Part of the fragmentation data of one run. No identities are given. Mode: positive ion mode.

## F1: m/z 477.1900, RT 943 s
289.0269 | 1016 / 365.0582 | 335 / 369.1864 | 154 / 421.1223 | 9272 / 477.1851 | 10000

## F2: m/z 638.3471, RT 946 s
337.0264 | 439 / 338.0308 | 184 / 393.0905 | 905 / 394.0945 | 742 / 469.1161 | 111 / 470.1250 | 249
525.1851 | 793 / 526.1893 | 2578 / 581.2486 | 1543 / 582.2524 | 10000

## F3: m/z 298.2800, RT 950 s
111.1119 | 127 / 125.1263 | 135 / 157.1747 | 101 / 171.1345 | 191 / 183.1505 | 143 / 185.1187 | 183
197.1705 | 155 / 199.1879 | 114 / 211.1581 | 166 / 225.1949 | 204 / 235.2444 | 169 / 245.2141 | 467
262.2693 | 143 / 263.2252 | 2356 / 263.9268 | 157 / 279.3498 | 216 / 280.2918 | 1538 / 281.2616 | 10000

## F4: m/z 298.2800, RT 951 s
111.1139 | 139 / 125.0863 | 136 / 171.0863 | 172 / 183.0576 | 134 / 185.0637 | 173 / 197.1248 | 143
199.2351 | 139 / 211.0533 | 210 / 225.1492 | 233 / 234.1872 | 115 / 235.1784 | 114 / 245.2014 | 503
263.2088 | 2390 / 279.3059 | 196 / 280.2572 | 1606 / 281.1902 | 10000 / 281.8138 | 336

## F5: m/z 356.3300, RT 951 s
103.0775 | 835 / 103.8810 | 651 / 181.0282 | 1343 / 182.0307 | 1140 / 226.1449 | 699 / 240.1227 | 596
258.0617 | 1070 / 285.0118 | 2310 / 286.0130 | 10000 / 312.3123 | 2411 / 321.1940 | 685 / 338.2237 | 1028

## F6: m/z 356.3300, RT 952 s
254.9427 | 1023 / 256.2311 | 935 / 267.1252 | 1005 / 268.0741 | 1128 / 284.2162 | 1378 / 296.2225 | 1604
297.1857 | 1830 / 300.2232 | 2524 / 301.2017 | 909 / 310.2841 | 1464 / 311.2871 | 6812 / 313.2153 | 1353
314.1778 | 1075 / 315.1402 | 1131 / 324.1629 | 2108 / 326.0786 | 1875 / 338.2209 | 6611 / 339.2320 | 10000

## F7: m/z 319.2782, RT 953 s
133.0620 | 227 / 147.1259 | 183 / 151.1831 | 2059 / 169.1878 | 191 / 193.1679 | 249 / 257.3246 | 809
259.3134 | 251 / 261.2364 | 364 / 263.1253 | 580 / 273.2975 | 211 / 274.1632 | 450 / 283.2267 | 219
287.2482 | 641 / 291.2217 | 310 / 301.2051 | 2534 / 302.3092 | 1910 / 303.3312 | 708 / 319.2781 | 10000

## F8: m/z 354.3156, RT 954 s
103.1370 | 5718 / 175.1257 | 2302 / 181.0542 | 1519 / 253.2817 | 660 / 266.9053 | 3171 / 280.2082 | 1247
281.2083 | 813 / 282.2973 | 1283 / 295.3469 | 1143 / 298.1899 | 2473 / 308.2890 | 760 / 309.2584 | 4102
322.2430 | 887 / 323.2657 | 555 / 326.3112 | 2083 / 336.2729 | 10000 / 337.2506 | 6133 / 354.3119 | 1340

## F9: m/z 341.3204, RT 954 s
170.1493 | 146 / 269.2564 | 116 / 278.2411 | 427 / 281.2266 | 1047 / 285.2371 | 120 / 296.2792 | 10000
297.1410 | 182 / 299.2609 | 1461 / 323.2597 | 548 / 324.3027 | 137

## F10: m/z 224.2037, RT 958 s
85.0975 | 345 / 105.1252 | 577 / 109.1269 | 679 / 110.9321 | 406 / 139.0913 | 1506 / 150.0828 | 807
153.1579 | 499 / 165.1996 | 574 / 167.1642 | 465 / 168.1167 | 1387 / 171.1048 | 495 / 178.1329 | 823
189.1325 | 2832 / 192.1374 | 650 / 205.1247 | 542 / 206.2371 | 4802 / 207.1188 | 10000 / 208.0798 | 884

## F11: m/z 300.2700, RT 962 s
140.9049 | 593 / 142.1089 | 571 / 160.1303 | 656 / 177.1814 | 166 / 185.1393 | 352 / 199.2238 | 477
209.2297 | 145 / 213.1877 | 311 / 227.1928 | 234 / 246.2787 | 128 / 247.2245 | 1020 / 254.3080 | 247
264.2312 | 562 / 265.2336 | 3445 / 268.1190 | 497 / 269.1638 | 149 / 282.2822 | 8940 / 283.2601 | 10000

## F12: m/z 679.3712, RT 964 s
469.6942 | 875 / 471.4694 | 1168 / 507.2324 | 1611 / 549.4776 | 854 / 551.6686 | 1011 / 554.2708 | 712
560.5459 | 918 / 591.6317 | 961 / 604.5405 | 775 / 616.3502 | 854 / 619.6711 | 940 / 621.4412 | 1056
623.4642 | 1583 / 639.8576 | 1198 / 647.0752 | 1180 / 661.5392 | 5791 / 662.4781 | 10000 / 668.0019 | 1263

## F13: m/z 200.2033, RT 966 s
67.9930 | 401 / 75.1095 | 604 / 108.1123 | 1051 / 112.1201 | 919 / 114.8735 | 497 / 117.0806 | 589
139.9975 | 1936 / 144.0271 | 1777 / 145.1459 | 1263 / 146.0458 | 818 / 149.0004 | 415 / 154.0384 | 2737
159.0112 | 5176 / 164.1639 | 1306 / 172.1458 | 2003 / 182.1638 | 6279 / 183.0513 | 10000

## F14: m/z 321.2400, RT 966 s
147.0221 | 974 / 165.0332 | 581 / 175.0176 | 354 / 223.0547 | 252 / 289.2296 | 613 / 303.2543 | 1134
304.2309 | 439 / 321.2406 | 10000

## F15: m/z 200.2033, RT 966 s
58.0482 | 436 / 86.1186 | 923 / 116.1333 | 1598 / 130.0662 | 924 / 139.9281 | 2258 / 141.0157 | 1917
146.1569 | 1433 / 155.1411 | 1245 / 158.0435 | 3674 / 158.9694 | 1616 / 165.2103 | 754 / 168.0610 | 798
169.0321 | 795 / 182.0938 | 10000 / 183.1218 | 6602

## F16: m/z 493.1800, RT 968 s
147.1187 | 253 / 181.0281 | 290 / 189.1662 | 149 / 260.9955 | 2993 / 305.0224 | 208 / 337.0276 | 1042
369.1872 | 3655 / 393.0912 | 5645 / 437.1168 | 147 / 449.1541 | 10000 / 493.1812 | 7300

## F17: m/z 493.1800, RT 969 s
337.0223 | 230 / 369.1697 | 10000 / 369.9676 | 201 / 393.1035 | 8896 / 437.0690 | 2394 / 437.9273 | 122
449.1160 | 6084 / 475.3932 | 157

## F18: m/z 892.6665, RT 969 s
99.0814 | 561 / 103.0764 | 409 / 105.0712 | 630 / 115.0766 | 1467 / 117.0923 | 10000 / 133.0882 | 468
158.8248 | 235 / 175.1349 | 2888 / 225.1299 | 543 / 233.1772 | 764 / 304.0630 | 373 / 310.1352 | 273
418.9794 | 245 / 419.4580 | 298 / 424.3871 | 261 / 762.4330 | 287

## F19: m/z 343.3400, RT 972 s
102.9008 | 1901 / 109.1038 | 1967 / 113.0974 | 2558 / 170.1551 | 3488 / 259.1044 | 1973 / 311.1929 | 2463
313.0064 | 6584 / 315.2357 | 4614 / 325.2195 | 10000

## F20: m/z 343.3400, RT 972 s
170.1384 | 468 / 243.1635 | 1292 / 247.2593 | 397 / 255.2032 | 478 / 261.1452 | 2603 / 271.2223 | 1194
280.2943 | 6719 / 283.2269 | 1053 / 287.2696 | 984 / 297.2235 | 2830 / 298.2761 | 10000 / 301.2393 | 447
307.2369 | 719 / 311.2893 | 1896 / 312.9594 | 1549 / 315.2053 | 3660 / 325.2406 | 6670 / 326.3606 | 2048

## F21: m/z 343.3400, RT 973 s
213.2736 | 786 / 243.1140 | 1777 / 261.2574 | 1147 / 271.2327 | 842 / 273.2255 | 665 / 280.2352 | 7749
283.2565 | 662 / 287.1860 | 851 / 297.3253 | 3438 / 298.2350 | 10000 / 299.2940 | 610 / 307.2115 | 703
311.2702 | 1149 / 313.0809 | 1259 / 315.2400 | 3625 / 325.1960 | 7607 / 326.3061 | 1356 / 343.3445 | 1000

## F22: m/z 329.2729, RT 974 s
98.9853 | 10000 / 99.0275 | 246 / 174.9940 | 1522 / 176.9911 | 752 / 195.0379 | 240 / 199.1548 | 113
217.0639 | 176 / 253.0006 | 130 / 268.2663 | 497 / 273.1280 | 1042 / 297.1866 | 126 / 312.2359 | 476

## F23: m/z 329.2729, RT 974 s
175.0588 | 941 / 177.0123 | 649 / 203.2206 | 299 / 229.2332 | 305 / 250.9966 | 3005 / 251.9851 | 284
253.0193 | 7104 / 257.2974 | 478 / 268.2538 | 905 / 269.1738 | 242 / 273.1155 | 2004 / 283.2673 | 292
284.2246 | 356 / 293.3014 | 521 / 297.2288 | 358 / 301.2831 | 463 / 311.2458 | 10000 / 312.0333 | 835

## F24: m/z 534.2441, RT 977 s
449.1469 | 1631 / 470.3564 | 464 / 471.3315 | 362 / 488.2941 | 307 / 489.3748 | 242 / 506.2528 | 328
515.4244 | 394 / 516.5305 | 2067 / 517.2332 | 10000 / 525.8463 | 103

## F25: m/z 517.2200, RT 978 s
104.1082 | 136 / 147.1184 | 123 / 260.9951 | 1646 / 337.0271 | 1176 / 393.0908 | 6997 / 449.1537 | 10000
457.2365 | 190 / 458.2412 | 136

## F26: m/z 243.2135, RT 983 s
109.1376 | 1223 / 119.1210 | 968 / 121.1497 | 1130 / 131.0300 | 2058 / 133.0903 | 1311 / 135.0630 | 1101
145.0683 | 3728 / 147.0941 | 4409 / 149.1361 | 780 / 159.1042 | 7983 / 161.0749 | 4004 / 163.1898 | 1127
173.1002 | 10000 / 175.1286 | 1542 / 187.1310 | 7808 / 201.1368 | 4524 / 215.1464 | 4202 / 225.1346 | 2113

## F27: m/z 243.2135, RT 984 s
117.0400 | 709 / 119.1468 | 749 / 121.1373 | 2491 / 131.0660 | 2014 / 133.0651 | 2103 / 135.1398 | 2275
145.0525 | 2339 / 147.0905 | 4761 / 149.0735 | 1423 / 159.1206 | 6445 / 161.0497 | 6416 / 173.1485 | 8149
175.1276 | 1393 / 187.0963 | 10000 / 201.1166 | 6045 / 211.1624 | 623 / 215.2154 | 3638 / 225.1153 | 2678

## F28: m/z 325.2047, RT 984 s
125.1005 | 109 / 171.1220 | 143 / 217.1785 | 153 / 235.2321 | 376 / 237.1363 | 1277 / 253.2032 | 415
269.1545 | 6997 / 289.2651 | 206 / 290.2723 | 185 / 291.7875 | 164 / 293.1458 | 10000 / 294.1067 | 219
297.2505 | 520 / 307.2375 | 855 / 308.3175 | 168

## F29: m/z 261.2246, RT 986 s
123.1301 | 349 / 133.0992 | 265 / 135.0448 | 277 / 137.1520 | 254 / 147.0672 | 525 / 149.0988 | 829
161.0840 | 562 / 163.0547 | 1514 / 173.0847 | 358 / 175.1541 | 737 / 177.0897 | 680 / 187.1584 | 555
189.0953 | 315 / 191.1670 | 291 / 201.1550 | 366 / 205.1483 | 314 / 233.1834 | 1283 / 243.1755 | 10000

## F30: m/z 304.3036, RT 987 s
163.1508 | 232 / 187.1920 | 166 / 203.1766 | 161 / 205.1509 | 180 / 206.1165 | 166 / 212.2119 | 9814
217.1288 | 143 / 234.1354 | 170 / 244.2275 | 173 / 248.2406 | 354 / 258.2554 | 445 / 269.2887 | 293
272.2436 | 263 / 275.2061 | 105 / 276.2370 | 383 / 286.2547 | 2207 / 287.1859 | 1787 / 304.3060 | 10000

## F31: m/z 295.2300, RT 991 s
135.1131 | 187 / 137.1355 | 157 / 156.1567 | 368 / 170.1026 | 201 / 177.1451 | 140 / 184.1797 | 150
195.1802 | 101 / 196.1310 | 371 / 233.2061 | 1406 / 243.1671 | 1073 / 261.1564 | 2111 / 278.2122 | 2585
279.2051 | 10000 / 279.8428 | 494

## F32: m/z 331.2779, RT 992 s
219.1246 | 715 / 223.1571 | 1046 / 248.1836 | 1321 / 252.9260 | 2900 / 254.0192 | 1010 / 254.9642 | 2112
259.0580 | 2497 / 261.1438 | 1064 / 271.2943 | 554 / 274.9950 | 1285 / 285.2527 | 986 / 295.2409 | 2251
299.0922 | 1150 / 300.0547 | 1335 / 303.2419 | 595 / 313.2166 | 10000 / 314.2055 | 6411 / 315.2654 | 1921

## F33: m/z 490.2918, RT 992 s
90.0649 | 179 / 116.9692 | 2379 / 133.0874 | 506 / 134.0884 | 152 / 134.9818 | 131 / 164.1660 | 139
166.0956 | 159 / 174.1522 | 164 / 195.0383 | 10000 / 203.9530 | 130 / 244.8817 | 158 / 251.9641 | 142
360.2144 | 237 / 361.2165 | 364 / 427.2816 | 167 / 446.3843 | 147 / 473.2985 | 146

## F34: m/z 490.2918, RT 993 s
116.9287 | 276 / 195.0307 | 9463 / 296.3000 | 236 / 355.3566 | 135 / 359.2215 | 108 / 402.1993 | 112
403.1584 | 113 / 409.1154 | 115 / 427.3744 | 362 / 434.3027 | 151 / 444.4610 | 105 / 445.3986 | 587
446.3504 | 100 / 455.1761 | 477 / 458.2006 | 220 / 471.7250 | 174 / 472.4092 | 1416 / 473.3523 | 10000

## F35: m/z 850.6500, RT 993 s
99.0812 | 1235 / 112.0783 | 646 / 115.0764 | 1434 / 117.0923 | 10000 / 118.0954 | 1941 / 265.1079 | 628
302.2350 | 672 / 304.9525 | 717 / 305.0720 | 813 / 322.0654 | 845 / 331.7853 | 808 / 362.1890 | 763
484.5411 | 690 / 704.5500 | 667 / 753.2587 | 608

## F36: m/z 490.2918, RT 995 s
116.9549 | 307 / 194.9592 | 8657 / 296.2776 | 178 / 361.1790 | 214 / 402.1514 | 107 / 409.3016 | 137
427.3623 | 515 / 433.1887 | 101 / 434.1789 | 368 / 444.2057 | 105 / 445.3005 | 738 / 455.3464 | 333
458.2608 | 186 / 472.3117 | 1268 / 473.3336 | 10000 / 474.1382 | 138 / 481.2108 | 381 / 482.0148 | 177

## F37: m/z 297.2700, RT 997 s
135.1142 | 103 / 136.1541 | 106 / 156.0584 | 199 / 157.0950 | 142 / 196.1809 | 123 / 233.1950 | 227
234.2215 | 1039 / 244.2254 | 721 / 261.2755 | 347 / 262.1908 | 1909 / 279.2707 | 3418 / 280.2191 | 10000
280.9762 | 151

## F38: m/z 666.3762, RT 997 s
215.1456 | 276 / 223.0547 | 297 / 243.1769 | 115 / 271.2089 | 676 / 279.1176 | 977 / 335.1809 | 1069
433.1590 | 464 / 453.1276 | 562 / 509.1908 | 3855 / 565.2546 | 1573 / 621.3174 | 10000

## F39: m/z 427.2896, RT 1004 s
133.0435 | 159 / 219.1671 | 309 / 227.0637 | 156 / 275.1473 | 150 / 277.2684 | 155 / 313.2546 | 185
315.1546 | 10000 / 321.2077 | 392 / 329.2069 | 961 / 339.2387 | 213 / 357.2017 | 141 / 358.2813 | 140
359.2108 | 209 / 363.2760 | 184 / 381.3781 | 512 / 391.3003 | 438 / 409.2896 | 2053 / 410.3418 | 177

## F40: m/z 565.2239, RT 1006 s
120.9834 | 1103 / 159.0820 | 690 / 179.0492 | 825 / 215.1454 | 1930 / 223.0542 | 2350 / 271.2090 | 2888
279.1172 | 3071 / 282.2828 | 1122 / 310.3146 | 731 / 327.3410 | 556 / 335.1808 | 1429 / 353.0041 | 762
377.0951 | 1056 / 397.0658 | 474 / 409.0676 | 10000 / 453.1276 | 2297 / 465.1310 | 3418 / 509.1904 | 3391

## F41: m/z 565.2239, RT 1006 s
215.1830 | 121 / 241.1699 | 141 / 271.1579 | 467 / 279.1008 | 245 / 281.1828 | 195 / 309.2887 | 154
335.1107 | 552 / 453.1511 | 258 / 465.0953 | 4211 / 497.2217 | 230 / 509.1657 | 3713 / 533.1888 | 10000
534.1539 | 127 / 547.5291 | 199 / 548.4407 | 113

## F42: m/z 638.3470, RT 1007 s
117.0922 | 146 / 337.0276 | 348 / 338.0297 | 161 / 393.0907 | 832 / 394.0939 | 705 / 469.1231 | 129
470.1237 | 201 / 525.1863 | 803 / 526.1889 | 2754 / 581.2481 | 1216 / 582.2521 | 10000

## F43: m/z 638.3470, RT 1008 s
526.2279 | 366 / 551.3116 | 142 / 581.3099 | 1429 / 582.2599 | 10000 / 583.0548 | 383 / 620.5275 | 171
621.3156 | 1307

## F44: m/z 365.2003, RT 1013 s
195.1227 | 1053 / 196.2078 | 622 / 219.2779 | 679 / 267.0201 | 865 / 291.1216 | 611 / 293.2331 | 3148
295.2366 | 508 / 305.2422 | 1494 / 308.1849 | 620 / 309.2603 | 1899 / 319.3179 | 2663 / 320.3386 | 1365
329.3366 | 1101 / 333.1678 | 1704 / 337.2450 | 1798 / 346.2696 | 1632 / 347.2973 | 10000 / 348.3046 | 1484

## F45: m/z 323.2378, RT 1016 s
109.1024 | 108 / 151.0771 | 125 / 175.1138 | 320 / 179.0721 | 147 / 203.1090 | 407 / 207.1405 | 375
211.0989 | 1249 / 235.1355 | 670 / 244.2089 | 280 / 267.1620 | 10000 / 288.1990 | 461 / 305.2273 | 606

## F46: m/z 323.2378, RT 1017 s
185.0881 | 126 / 220.2213 | 101 / 235.1211 | 793 / 251.2527 | 112 / 259.1713 | 366 / 263.1808 | 126
267.1544 | 10000 / 267.9303 | 157 / 277.2289 | 130 / 287.2359 | 293 / 288.2819 | 570 / 291.2116 | 777
292.2260 | 1082 / 305.2456 | 3081 / 306.2250 | 259

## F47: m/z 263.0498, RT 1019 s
123.0708 | 661 / 165.0698 | 795 / 175.1063 | 1172 / 183.1244 | 4863 / 244.0560 | 590 / 245.1828 | 10000
246.1139 | 605

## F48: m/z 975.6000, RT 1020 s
263.0201 | 517 / 264.0027 | 396 / 319.0836 | 1338 / 320.1859 | 953 / 321.1631 | 291 / 375.1424 | 5874
376.1307 | 6382 / 377.1269 | 2096 / 431.2392 | 3193 / 432.2102 | 4763 / 433.2310 | 2605 / 487.2777 | 7031
488.2771 | 10000 / 489.2780 | 5718 / 490.0093 | 424 / 919.9302 | 127

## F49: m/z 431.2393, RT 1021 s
263.0498 | 1294 / 319.1129 | 6611 / 375.1764 | 10000 / 431.2360 | 162

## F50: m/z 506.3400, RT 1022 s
97.9993 | 587 / 149.1083 | 568 / 191.8357 | 466 / 319.1032 | 1027 / 322.1472 | 548 / 327.0726 | 532
374.1520 | 652 / 376.1778 | 4463 / 377.1814 | 4419 / 432.2427 | 3494 / 433.2448 | 10000 / 489.3090 | 7456

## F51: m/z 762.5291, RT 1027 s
241.1985 | 255 / 259.2085 | 287 / 276.2353 | 677 / 319.1132 | 767 / 375.1763 | 10000 / 431.2395 | 5479
487.3032 | 1042

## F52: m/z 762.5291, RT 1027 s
241.1624 | 139 / 259.2437 | 119 / 276.1832 | 1138 / 375.1714 | 904 / 431.2151 | 2791 / 487.2670 | 10000
487.9140 | 345

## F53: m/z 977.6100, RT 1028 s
320.1586 | 928 / 321.0650 | 1285 / 375.1975 | 3413 / 376.1772 | 6890 / 377.1862 | 5903 / 378.2460 | 4016
379.2274 | 792 / 431.2567 | 1930 / 432.2699 | 4368 / 433.3066 | 5342 / 434.3271 | 3560 / 435.2761 | 864
487.3148 | 3049 / 488.3194 | 8315 / 489.3398 | 10000 / 490.4009 | 6450 / 491.3463 | 2365 / 921.5319 | 1686

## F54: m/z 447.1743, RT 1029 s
147.0783 | 439 / 159.0211 | 643 / 177.0596 | 2681 / 215.1426 | 1204 / 223.0543 | 801 / 241.1986 | 2771
259.0215 | 900 / 271.2028 | 1769 / 279.1275 | 1403 / 305.1105 | 348 / 335.1140 | 5742 / 335.7449 | 297
361.1285 | 2568 / 387.2467 | 551 / 391.1248 | 10000 / 391.8071 | 538 / 417.1871 | 4172 / 418.2734 | 339

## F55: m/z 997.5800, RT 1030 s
509.2935 | 6211 / 510.2826 | 10000 / 511.2686 | 6846 / 512.3781 | 183 / 550.5117 | 112 / 551.1888 | 381
941.5461 | 192

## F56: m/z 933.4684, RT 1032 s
241.0672 | 342 / 361.1450 | 401 / 375.9025 | 811 / 417.1619 | 7852 / 418.1238 | 4866 / 446.2062 | 7456
447.1977 | 10000 / 448.2782 | 449 / 487.2719 | 951 / 488.5163 | 516 / 651.3275 | 1113 / 663.3506 | 471
681.3447 | 381 / 695.5197 | 346 / 727.3695 | 1044 / 734.3014 | 621 / 870.6079 | 359 / 915.6793 | 563

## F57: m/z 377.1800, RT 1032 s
263.0501 | 823 / 264.0532 | 3159 / 265.0554 | 3677 / 319.1126 | 501 / 320.1165 | 4341 / 321.1189 | 10000
377.1825 | 6812

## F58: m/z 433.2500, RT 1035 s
215.1460 | 552 / 223.0832 | 222 / 244.9610 | 527 / 279.1635 | 1005 / 321.0897 | 1660 / 323.0143 | 435
375.3084 | 335 / 376.2415 | 2688 / 377.1760 | 10000 / 377.9017 | 408

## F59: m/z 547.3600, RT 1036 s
288.1516 | 123 / 431.4648 | 173 / 432.2162 | 349 / 435.2390 | 234 / 487.2672 | 10000 / 488.2328 | 2561
488.9173 | 540 / 491.2148 | 201 / 529.3375 | 585 / 530.3370 | 299

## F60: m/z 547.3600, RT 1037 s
303.7288 | 157 / 367.3065 | 161 / 373.3932 | 110 / 431.3417 | 330 / 432.5252 | 583 / 435.3016 | 267
487.3246 | 10000 / 488.3477 | 3171 / 490.3721 | 156 / 511.6928 | 109 / 524.0381 | 247 / 529.4077 | 524
530.3405 | 343

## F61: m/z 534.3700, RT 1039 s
431.2511 | 641 / 432.2715 | 2338 / 433.2799 | 1422 / 487.3249 | 1027 / 488.3755 | 10000 / 489.3245 | 6660
490.0670 | 306

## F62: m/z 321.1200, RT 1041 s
263.0496 | 468 / 264.0529 | 3918 / 265.0551 | 10000 / 303.2535 | 152 / 321.1184 | 1696

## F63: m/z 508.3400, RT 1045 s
453.2763 | 4001 / 491.3008 | 10000 / 491.9767 | 217

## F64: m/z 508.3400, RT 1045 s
435.4015 | 101 / 453.2159 | 5630 / 490.5293 | 1390 / 491.3145 | 10000 / 492.2930 | 218

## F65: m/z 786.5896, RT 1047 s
168.8411 | 174 / 184.0753 | 1310 / 187.9496 | 230 / 247.2448 | 545 / 250.0681 | 221 / 265.2553 | 1237
265.8057 | 240 / 282.2823 | 10000 / 290.8118 | 194 / 319.1176 | 288 / 375.1769 | 5786 / 430.2222 | 270
431.2393 | 3904 / 466.0308 | 212 / 487.3048 | 621 / 567.2365 | 222 / 693.0718 | 209 / 721.4627 | 187

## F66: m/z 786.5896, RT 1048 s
247.1859 | 620 / 265.1935 | 599 / 282.2104 | 10000 / 282.8230 | 386 / 299.3326 | 238 / 300.2382 | 5083
301.2436 | 165 / 431.2209 | 177 / 487.2693 | 1204 / 488.3050 | 155 / 731.3281 | 129 / 768.5762 | 620

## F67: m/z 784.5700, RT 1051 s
211.2205 | 201 / 245.2217 | 246 / 263.2008 | 334 / 281.1783 | 331 / 283.2706 | 174 / 296.2988 | 335
298.2636 | 10000 / 412.3577 | 172 / 418.9619 | 179 / 487.3383 | 1377 / 488.3000 | 195 / 521.3241 | 147
523.0960 | 177 / 728.5168 | 684 / 749.5706 | 194 / 757.8416 | 175 / 766.4498 | 2764 / 767.4910 | 749

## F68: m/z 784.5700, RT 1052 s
183.9781 | 160 / 263.3132 | 219 / 280.2120 | 676 / 281.2333 | 637 / 298.2091 | 10000 / 299.1866 | 203
431.3043 | 478 / 487.2738 | 1129 / 488.2957 | 291 / 524.7479 | 144 / 680.0782 | 165 / 711.4706 | 214
718.0378 | 332 / 728.5593 | 1759 / 739.2968 | 297 / 749.4756 | 351 / 766.5117 | 2042 / 767.5408 | 562

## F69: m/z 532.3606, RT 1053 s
126.0020 | 170 / 130.0897 | 144 / 148.9541 | 147 / 179.0148 | 191 / 182.8941 | 141 / 186.9943 | 144
259.2184 | 156 / 293.2676 | 139 / 319.1147 | 220 / 375.1753 | 6411 / 376.1796 | 7485 / 415.1967 | 232
431.2391 | 4656 / 432.2425 | 10000 / 487.3026 | 1481 / 488.3055 | 4817 / 520.5106 | 179 / 532.3607 | 266

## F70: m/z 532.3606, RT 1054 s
375.1942 | 200 / 431.2317 | 2512 / 432.2479 | 2036 / 487.3161 | 10000 / 488.3047 | 8735 / 488.9991 | 281

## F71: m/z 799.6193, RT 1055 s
242.1816 | 1381 / 295.2715 | 800 / 309.3171 | 929 / 312.3630 | 5005 / 313.2928 | 10000 / 431.3444 | 2068
432.2780 | 1732 / 487.2836 | 6455 / 488.4146 | 6582 / 525.3331 | 1281 / 576.4386 | 392 / 578.2978 | 538
684.3975 | 1259 / 754.8505 | 738 / 764.4900 | 752 / 768.7712 | 867 / 782.1805 | 1091

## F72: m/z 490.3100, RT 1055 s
376.3406 | 331 / 377.2501 | 774 / 378.1642 | 1063 / 432.2017 | 626 / 433.2414 | 4851 / 434.2184 | 10000
435.0948 | 181

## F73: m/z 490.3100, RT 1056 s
376.2199 | 298 / 377.1869 | 788 / 378.2671 | 1072 / 379.1076 | 118 / 432.3251 | 588 / 433.2988 | 4478
434.2372 | 10000 / 435.4510 | 159 / 473.5128 | 117

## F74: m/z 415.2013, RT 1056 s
116.0752 | 138 / 158.0813 | 130 / 201.2432 | 233 / 227.1529 | 519 / 261.2390 | 147 / 299.2744 | 142
303.0756 | 405 / 309.1936 | 149 / 326.9463 | 360 / 331.2170 | 207 / 343.3241 | 149 / 359.1250 | 10000
369.1749 | 169 / 373.3144 | 194 / 379.3915 | 215 / 387.2642 | 482 / 397.2405 | 1833 / 398.4580 | 226

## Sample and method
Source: Mus musculus
Instrument: LTQ Orbitrap Velos
Preparation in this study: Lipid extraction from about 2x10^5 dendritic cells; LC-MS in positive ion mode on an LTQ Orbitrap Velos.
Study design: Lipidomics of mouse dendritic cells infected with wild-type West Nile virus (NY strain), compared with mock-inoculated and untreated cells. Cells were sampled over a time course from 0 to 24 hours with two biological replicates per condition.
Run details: treatment: mock inoculum; material: dendritic cells; method: lipidomics, positive mode, LTQ Orbitrap Velos; time: 4 h
Study: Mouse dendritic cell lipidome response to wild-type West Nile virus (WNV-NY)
